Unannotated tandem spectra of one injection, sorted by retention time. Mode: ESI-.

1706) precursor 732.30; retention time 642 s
116.93, 0.243
282.28, 1.000
283.29, 0.203
284.30, 0.200
326.27, 0.300
328.28, 0.443
670.60, 0.127
670.63, 0.123
671.61, 0.173

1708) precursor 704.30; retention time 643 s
126.90, 0.026
254.24, 0.029
308.38, 0.025
312.29, 0.046
313.29, 0.030
314.30, 0.024
582.71, 0.023
604.76, 0.024
641.58, 0.136
642.58, 1.000
643.58, 0.303
644.58, 0.083
645.57, 0.042

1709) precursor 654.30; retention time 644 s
112.99, 0.418
118.99, 0.546
120.00, 0.026
162.98, 1.000
163.98, 0.032
312.29, 0.368
313.29, 0.089
534.30, 0.031

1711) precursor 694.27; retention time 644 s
126.91, 0.742
137.89, 0.576
162.98, 0.636
199.09, 0.636
360.22, 0.879
363.19, 1.000
677.45, 0.621

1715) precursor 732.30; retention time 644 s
116.93, 0.135
282.28, 1.000
284.30, 0.153
326.27, 0.247
328.29, 0.371
669.62, 0.153
670.61, 0.294
671.60, 0.233
730.51, 0.178
732.59, 0.153

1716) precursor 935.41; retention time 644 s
116.93, 0.026
126.91, 1.000
134.89, 0.023
293.17, 0.021
807.50, 0.097
808.50, 0.085
809.49, 0.066
933.43, 0.035
935.40, 0.096

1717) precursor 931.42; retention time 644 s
126.91, 1.000
931.42, 0.022

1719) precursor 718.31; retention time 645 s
312.29, 1.000
313.29, 0.146
314.29, 0.021
578.27, 0.026

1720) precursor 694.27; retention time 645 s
116.92, 0.949
117.93, 1.000
126.90, 1.000
329.29, 0.949

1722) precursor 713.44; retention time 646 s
126.90, 0.084
669.60, 0.069
713.44, 1.000

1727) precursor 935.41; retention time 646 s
126.90, 1.000
293.17, 0.028
807.50, 0.074
808.50, 0.050
933.42, 0.028
935.41, 0.091

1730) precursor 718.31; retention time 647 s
312.29, 1.000
313.30, 0.192
578.27, 0.023

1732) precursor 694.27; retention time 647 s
116.93, 1.000
162.98, 0.673
235.14, 0.982

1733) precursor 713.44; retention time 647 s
277.18, 0.082
326.25, 0.061
331.10, 0.103
363.12, 0.085
650.37, 0.067
711.43, 0.066
713.44, 1.000

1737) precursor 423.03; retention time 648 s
423.41, 1.000

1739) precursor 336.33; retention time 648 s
336.33, 1.000

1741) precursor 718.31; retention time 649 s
312.29, 1.000
313.29, 0.186
578.27, 0.025

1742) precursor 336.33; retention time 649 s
336.33, 1.000

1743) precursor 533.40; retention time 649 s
126.90, 0.068
473.38, 1.000
474.39, 0.373
475.39, 0.079
533.35, 0.059

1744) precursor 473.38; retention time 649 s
144.07, 0.038
219.09, 0.125
284.50, 0.042
387.27, 0.130
388.28, 0.055
457.35, 0.055
473.39, 1.000

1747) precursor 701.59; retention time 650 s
312.29, 0.056
641.57, 1.000
642.58, 0.492
643.57, 0.160

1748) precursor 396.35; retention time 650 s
336.33, 1.000

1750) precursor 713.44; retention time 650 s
126.90, 0.143
713.44, 1.000

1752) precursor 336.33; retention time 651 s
336.33, 1.000

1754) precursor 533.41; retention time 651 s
126.91, 0.033
473.39, 1.000
474.39, 0.397
475.39, 0.091
533.36, 0.049

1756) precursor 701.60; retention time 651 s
312.29, 0.040
641.57, 1.000
642.58, 0.472
643.58, 0.131
701.54, 0.021

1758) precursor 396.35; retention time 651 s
336.33, 1.000

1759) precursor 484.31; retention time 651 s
312.29, 1.000

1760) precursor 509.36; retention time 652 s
363.18, 0.678
364.18, 1.000
509.26, 0.678

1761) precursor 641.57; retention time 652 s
161.10, 0.119
641.53, 0.116
641.57, 1.000

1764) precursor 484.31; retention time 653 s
312.29, 1.000

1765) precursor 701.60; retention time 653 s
312.29, 0.058
641.58, 1.000
642.58, 0.455
643.58, 0.135

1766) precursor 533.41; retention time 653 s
126.91, 0.020
473.39, 1.000
474.39, 0.374
475.39, 0.072
533.35, 0.064

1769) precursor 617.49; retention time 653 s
109.21, 0.069
116.93, 0.109
363.19, 0.820
364.19, 0.445
365.18, 0.088
447.04, 0.062
531.37, 0.887
532.37, 0.352
533.37, 0.188
601.41, 0.073
601.45, 1.000
602.45, 0.566
603.45, 0.147
611.82, 0.065
617.48, 0.411

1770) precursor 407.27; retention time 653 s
389.25, 1.000
390.26, 0.553
407.27, 0.435

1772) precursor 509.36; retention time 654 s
116.93, 0.570
221.06, 0.370
272.91, 0.390
363.18, 1.000

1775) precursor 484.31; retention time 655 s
312.29, 1.000

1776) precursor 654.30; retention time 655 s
105.02, 0.021
115.02, 0.050
118.99, 0.043
145.03, 0.099
162.98, 0.083
171.01, 0.055
189.02, 0.211
312.29, 1.000
313.29, 0.186
484.31, 0.366
485.31, 0.064

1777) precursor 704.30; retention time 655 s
300.25, 0.037
312.29, 0.124
407.27, 0.023
641.57, 0.175
642.58, 1.000
643.58, 0.397
644.58, 0.156
645.57, 0.047
645.58, 0.031
702.52, 0.024

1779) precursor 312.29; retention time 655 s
161.10, 0.387
264.27, 0.333
274.89, 0.333
312.29, 1.000

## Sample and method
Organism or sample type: Asparagopsis taxiformis
MS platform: Bruker timsTOF
Preparation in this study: Freeze-dried biomass extracted with DCM:MeOH 2:1, fractionated by VLC (B', D', F', H', I'); Kinetex C18 reversed phase, water/acetonitrile with formic acid gradient, timsTOF Pro 2, negative ESI, DDA.
Study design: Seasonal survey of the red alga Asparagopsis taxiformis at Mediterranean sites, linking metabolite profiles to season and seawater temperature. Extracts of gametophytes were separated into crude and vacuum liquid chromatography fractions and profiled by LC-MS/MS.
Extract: crude extract
Sampling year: 2023
Time: Winter
Material: gametophyte thalli
Dataset: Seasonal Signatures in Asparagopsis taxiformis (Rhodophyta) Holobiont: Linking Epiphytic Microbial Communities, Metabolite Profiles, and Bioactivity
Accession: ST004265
